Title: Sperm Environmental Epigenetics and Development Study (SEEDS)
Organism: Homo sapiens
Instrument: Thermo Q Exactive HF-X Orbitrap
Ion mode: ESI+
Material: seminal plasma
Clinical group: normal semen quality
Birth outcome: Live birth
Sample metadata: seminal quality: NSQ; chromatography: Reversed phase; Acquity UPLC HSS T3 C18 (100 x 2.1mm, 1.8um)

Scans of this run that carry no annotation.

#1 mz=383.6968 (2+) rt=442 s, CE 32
84.0443 [98] 91.0537 [39] 110.0718 [100] 156.0766 [98] 180.8212 [39] 183.7123 [34] 203.8807 [46] 215.7078 [44] 220.8815 [68] 302.8107 [45] 320.9944 [41] 338.6719 [87] 347.6777 [57] 378.1378 [80] 442.3308 [36] 554.7369 [38] 645.6852 [45]

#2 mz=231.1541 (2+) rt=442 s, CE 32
70.0653 [22] 72.0810 [31] 84.0812 [24] 84.9593 [36] 131.0864 [20] 144.9987 [22] 170.9119 [29] 171.1173 [39] 173.1319 [23] 183.9126 [43] 185.1051 [54] 188.9259 [23] 193.0562 [75] 198.9841 [25] 199.0230 [34] 199.1462 [100] 199.6483 [27] 202.0625 [90] 203.0150 [30] 215.5679 [43] 216.9207 [30] 217.0336 [95]

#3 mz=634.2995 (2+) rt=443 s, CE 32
110.0714 [44] 113.0709 [13] 114.0551 [5] 141.0658 [5] 195.1126 [6] 212.1395 [39] 225.0974 [5] 229.1178 [5] 240.1343 [23] 243.1083 [8] 559.7839 [7] 582.2747 [5] 603.3012 [8] 603.7967 [8] 612.3050 [100] 612.8029 [52] 634.3054 [16] 756.3671 [8] 885.4089 [13] 981.5005 [5] 984.4764 [19] 985.4713 [7]

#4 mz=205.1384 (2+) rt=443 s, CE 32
71.0855 [8] 84.0809 [21] 118.0759 [46] 127.9566 [14] 133.0811 [46] 139.0810 [100] 139.5824 [11] 145.0807 [18] 145.9669 [20] 146.0891 [9] 159.0969 [7] 159.9457 [13] 172.9868 [14] 177.9564 [28] 187.1286 [36] 187.6289 [9] 190.9960 [50] 191.9718 [30] 196.1331 [68] 196.6343 [16] 205.1379 [31] 374.2329 [13]

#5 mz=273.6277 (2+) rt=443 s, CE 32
84.0808 [13] 85.0287 [43] 86.0315 [12] 110.0717 [37] 111.0792 [11] 156.0767 [49] 167.0344 [16] 202.8748 [14] 202.9116 [44] 214.1147 [33] 218.8694 [21] 220.8829 [27] 230.9062 [14] 240.8896 [12] 258.9004 [100] 259.9028 [18] 264.1158 [16] 264.6200 [11] 273.6269 [47] 282.6311 [14] 373.1721 [13] 391.1802 [24]

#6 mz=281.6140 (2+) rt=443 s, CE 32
57.6747 [3] 59.9487 [4] 82.0495 [3] 110.0715 [9] 156.0769 [8] 206.6298 [4] 230.0993 [5] 236.1709 [7] 236.8750 [8] 238.9514 [7] 240.6015 [4] 248.9106 [4] 253.8826 [16] 254.8876 [4] 259.1734 [17] 265.0187 [9] 266.9989 [6] 272.6108 [11] 299.0617 [100] 300.0602 [26]

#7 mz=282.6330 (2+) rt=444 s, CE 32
110.0717 [30] 156.0762 [22] 236.1692 [62] 236.6712 [26] 253.8816 [40] 259.1708 [98] 259.6752 [41] 268.9258 [20] 268.9854 [22] 273.6292 [38] 285.0120 [74] 300.0637 [100] 301.0599 [48] 533.4210 [17]

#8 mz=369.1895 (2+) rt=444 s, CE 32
70.6752 [48] 81.0702 [59] 95.3580 [53] 109.1013 [61] 110.0717 [82] 147.1167 [63] 161.1321 [100] 217.7239 [65] 271.6913 [46] 323.7169 [50] 324.6586 [49] 516.3133 [52]

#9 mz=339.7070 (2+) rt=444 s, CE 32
55.5021 [11] 69.5760 [13] 70.0652 [25] 84.0455 [17] 88.0405 [12] 95.4279 [12] 99.0809 [12] 110.0705 [59] 126.9514 [12] 213.1001 [19] 256.1830 [43] 264.6915 [16] 279.1873 [23] 287.6914 [29] 288.1835 [100] 288.6852 [20] 302.1868 [13] 311.1975 [56] 311.7022 [20] 330.6913 [19] 333.1963 [21] 339.7054 [81]

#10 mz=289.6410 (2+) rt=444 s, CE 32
81.0708 [7] 84.0811 [9] 110.0718 [20] 113.2020 [6] 131.0851 [9] 156.0763 [42] 169.1002 [10] 171.1162 [13] 206.3865 [6] 230.9113 [11] 231.1390 [26] 242.9291 [13] 264.6263 [10] 271.1694 [29] 273.6274 [100] 274.1287 [23] 282.6351 [24] 293.0178 [7] 373.1745 [10] 391.1789 [21]

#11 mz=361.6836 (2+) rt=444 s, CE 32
70.0652 [69] 110.0703 [30] 120.0809 [28] 177.1923 [20] 215.1387 [100] 217.1308 [26] 243.1102 [22]

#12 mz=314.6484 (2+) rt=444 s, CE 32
80.7952 [9] 89.2664 [9] 91.0549 [13] 110.0737 [11] 150.0292 [10] 216.1568 [10] 231.1368 [11] 282.0545 [28] 283.0551 [16] 296.6409 [21] 297.1873 [24] 300.0628 [100] 301.0591 [63] 305.6434 [23] 314.6513 [17]

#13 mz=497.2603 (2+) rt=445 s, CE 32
72.0809 [9] 84.0808 [20] 86.0964 [4] 112.1119 [3] 128.0710 [4] 129.1021 [3] 140.0707 [13] 147.1138 [4] 155.1179 [4] 181.0971 [6] 435.3212 [6] 461.3028 [7] 462.2849 [12] 479.3115 [100] 594.3342 [3] 722.3970 [5]

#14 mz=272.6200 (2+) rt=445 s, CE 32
85.0285 [48] 110.0709 [21] 111.0803 [13] 156.0774 [18] 202.8747 [12] 202.9114 [52] 203.8816 [19] 213.1117 [29] 216.8906 [18] 218.8698 [20] 220.8835 [24] 230.9068 [27] 240.8899 [16] 241.6203 [11] 249.1759 [8] 254.6093 [36] 255.1095 [12] 257.9022 [18] 258.9011 [100] 263.6168 [37] 264.1193 [10] 272.6222 [21]

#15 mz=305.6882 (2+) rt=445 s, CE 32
81.0701 [77] 84.0446 [100] 84.0805 [99] 85.0288 [33] 99.0798 [80] 130.0503 [59] 130.0865 [22] 202.8735 [41] 218.8680 [90] 219.8707 [25] 220.8844 [56] 233.1591 [42] 234.9041 [23] 247.1555 [42] 256.1628 [91] 256.6651 [30] 265.1683 [25] 288.1727 [33] 296.6836 [74] 297.1855 [36] 305.6918 [43] 481.3245 [40]

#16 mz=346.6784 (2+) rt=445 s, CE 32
52.3707 [23] 81.0698 [24] 84.0442 [100] 84.0809 [37] 85.0288 [47] 99.0810 [41] 110.0716 [95] 130.0490 [84] 156.0775 [79] 213.0985 [68] 274.6761 [33] 279.1106 [58] 297.1844 [43] 306.6860 [35] 315.1924 [22] 325.1230 [31] 328.6686 [69] 329.1695 [49] 337.6764 [52] 338.1980 [56] 342.1405 [26] 527.2692 [23]

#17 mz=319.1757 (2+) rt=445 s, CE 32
81.0703 [13] 84.0445 [11] 84.0808 [14] 95.0604 [12] 107.0861 [13] 110.0717 [49] 130.0500 [18] 133.5553 [12] 156.0773 [100] 159.1159 [15] 169.5769 [32] 175.1196 [19] 178.0962 [19] 178.5821 [34] 202.8739 [27] 218.8683 [34] 220.8830 [38] 255.6507 [24] 267.1074 [15] 278.6553 [15] 322.9520 [30] 330.1766 [20]

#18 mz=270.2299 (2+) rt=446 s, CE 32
58.0653 [13] 67.0542 [21] 81.0700 [31] 84.0808 [100] 95.0858 [26] 98.0961 [35] 103.1223 [16] 112.1123 [51] 119.5989 [11] 127.1228 [24] 128.1121 [12] 129.1390 [75] 155.1533 [12] 203.2231 [21] 229.2383 [40] 243.7059 [15] 252.2190 [39] 252.7151 [21] 256.9062 [13] 261.2243 [61] 261.7224 [15] 265.2155 [22]

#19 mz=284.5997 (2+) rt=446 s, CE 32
72.0809 [45] 84.0443 [26] 97.0761 [7] 102.0545 [13] 110.0709 [14] 130.0506 [7] 134.5522 [11] 148.0597 [8] 156.0780 [15] 167.0657 [15] 176.0713 [17] 180.5699 [14] 184.0867 [13] 189.5760 [27] 225.6059 [10] 230.5975 [7] 239.6024 [100] 240.1032 [23] 253.5994 [22] 262.6047 [69] 263.1052 [16] 284.5987 [23]

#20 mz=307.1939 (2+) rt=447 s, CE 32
84.0805 [24] 123.0800 [12] 129.1018 [23] 130.0849 [10] 138.0913 [19] 147.1136 [12] 161.1334 [28] 171.1169 [18] 179.1424 [12] 186.1185 [8] 189.1270 [19] 197.1283 [9] 207.1382 [100] 208.1421 [13] 209.0942 [14] 244.1295 [11] 261.1544 [27] 289.1791 [9] 302.7715 [10] 354.1979 [13] 371.2309 [56] 372.2284 [9]

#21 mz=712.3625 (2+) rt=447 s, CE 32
101.0707 [14] 102.0547 [12] 110.0715 [100] 120.0811 [16] 129.1020 [28] 130.0502 [9] 136.0758 [81] 147.0767 [17] 185.1658 [17] 213.1589 [11] 231.0968 [11] 235.1427 [12] 320.1232 [12] 686.8613 [13] 687.3615 [10] 697.0206 [11] 712.3668 [61] 804.0762 [23] 804.3654 [23] 804.7536 [11] 837.0900 [10] 837.4319 [15]

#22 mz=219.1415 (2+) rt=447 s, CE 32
83.0856 [7] 84.9592 [7] 114.1026 [10] 132.0791 [11] 139.0869 [7] 147.0838 [7] 153.0837 [14] 156.9911 [9] 160.0923 [10] 161.0107 [10] 169.0974 [15] 173.0117 [8] 173.0487 [15] 175.0010 [8] 187.0016 [36] 190.9953 [13] 191.0587 [10] 201.0474 [16] 201.1309 [9] 205.0123 [100] 206.9805 [12] 210.1356 [13]

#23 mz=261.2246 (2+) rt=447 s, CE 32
51.9898 [16] 58.0656 [33] 62.2227 [14] 62.5633 [16] 70.0656 [17] 84.0807 [100] 86.0962 [20] 98.0964 [43] 112.1122 [60] 120.0798 [16] 128.1131 [21] 129.1021 [35] 214.6755 [16] 243.7064 [39] 251.6665 [21] 252.2090 [75] 252.7122 [64] 261.2261 [41] 302.7991 [25]

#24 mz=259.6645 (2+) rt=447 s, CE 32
81.0699 [16] 84.0803 [49] 85.0286 [45] 112.1120 [31] 167.9173 [18] 168.9251 [28] 170.1178 [49] 183.9119 [33] 185.9274 [39] 203.9372 [30] 208.6308 [20] 211.1052 [19] 212.9468 [18] 213.9199 [25] 213.9599 [58] 218.8674 [25] 227.9343 [19] 231.1139 [19] 231.9699 [40] 250.6612 [77] 251.1142 [60] 251.7038 [100]

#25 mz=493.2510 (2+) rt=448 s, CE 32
70.0651 [13] 72.0809 [98] 88.0393 [15] 113.0710 [33] 114.0553 [17] 141.0655 [11] 152.0706 [12] 187.1085 [15] 195.1131 [15] 212.1395 [100] 213.1220 [11] 239.1500 [17] 240.1342 [50] 241.1304 [12] 251.1395 [13] 416.1794 [11] 463.2162 [15] 532.2729 [75] 533.2752 [14] 647.3011 [42] 746.3683 [63] 747.3688 [15]

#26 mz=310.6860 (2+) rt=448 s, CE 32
84.0445 [27] 84.0805 [7] 110.0717 [29] 130.0501 [46] 156.0767 [24] 205.6425 [8] 219.1675 [12] 233.1663 [22] 247.1631 [26] 247.6635 [9] 256.1670 [25] 256.6680 [8] 264.6797 [12] 270.1639 [23] 270.6664 [7] 287.6840 [57] 288.1838 [19] 293.1708 [7] 296.9140 [7] 301.6851 [7] 310.6867 [100] 336.2562 [14]

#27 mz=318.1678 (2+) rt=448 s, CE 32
79.0548 [5] 81.0700 [6] 84.0446 [5] 84.0809 [4] 93.0696 [6] 95.0603 [5] 110.0713 [38] 130.0498 [5] 143.0846 [4] 144.0809 [6] 156.0770 [100] 157.0791 [4] 159.0920 [13] 175.1147 [4] 178.0978 [6] 185.1317 [4] 202.8749 [4] 218.8689 [6] 220.8797 [4] 267.1088 [6] 297.1852 [9] 301.1560 [14]

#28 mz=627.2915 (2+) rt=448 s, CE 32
98.0966 [28] 101.0712 [26] 102.0549 [25] 110.0715 [100] 112.1122 [94] 129.1024 [37] 130.0497 [19] 147.0765 [25] 211.1805 [100] 212.1391 [26] 239.1768 [40] 605.2982 [79] 605.7944 [37] 609.3839 [49] 714.0267 [20] 714.3552 [27] 750.7104 [21] 751.0384 [48] 751.3710 [38] 756.7085 [43] 757.0435 [47] 757.3730 [24]

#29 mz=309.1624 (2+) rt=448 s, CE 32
81.0701 [5] 84.0443 [5] 84.0810 [8] 95.0607 [5] 95.0856 [4] 110.0714 [51] 130.0504 [5] 147.1176 [4] 152.0565 [5] 156.0770 [100] 178.0989 [4] 189.0914 [4] 190.8724 [6] 208.8852 [11] 218.8693 [10] 262.8936 [12] 267.1074 [4] 268.1696 [5] 277.1787 [4] 286.6793 [6] 297.1852 [9] 302.8060 [5]

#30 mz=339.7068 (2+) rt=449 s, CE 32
60.7912 [8] 67.0032 [8] 70.0656 [14] 84.0807 [21] 100.1123 [68] 109.0639 [7] 110.0718 [27] 146.1176 [9] 167.0353 [18] 240.1330 [9] 256.1876 [27] 256.6856 [12] 265.1914 [23] 279.1871 [22] 279.6889 [15] 288.1937 [100] 288.6948 [23] 330.7079 [10] 339.7068 [60]
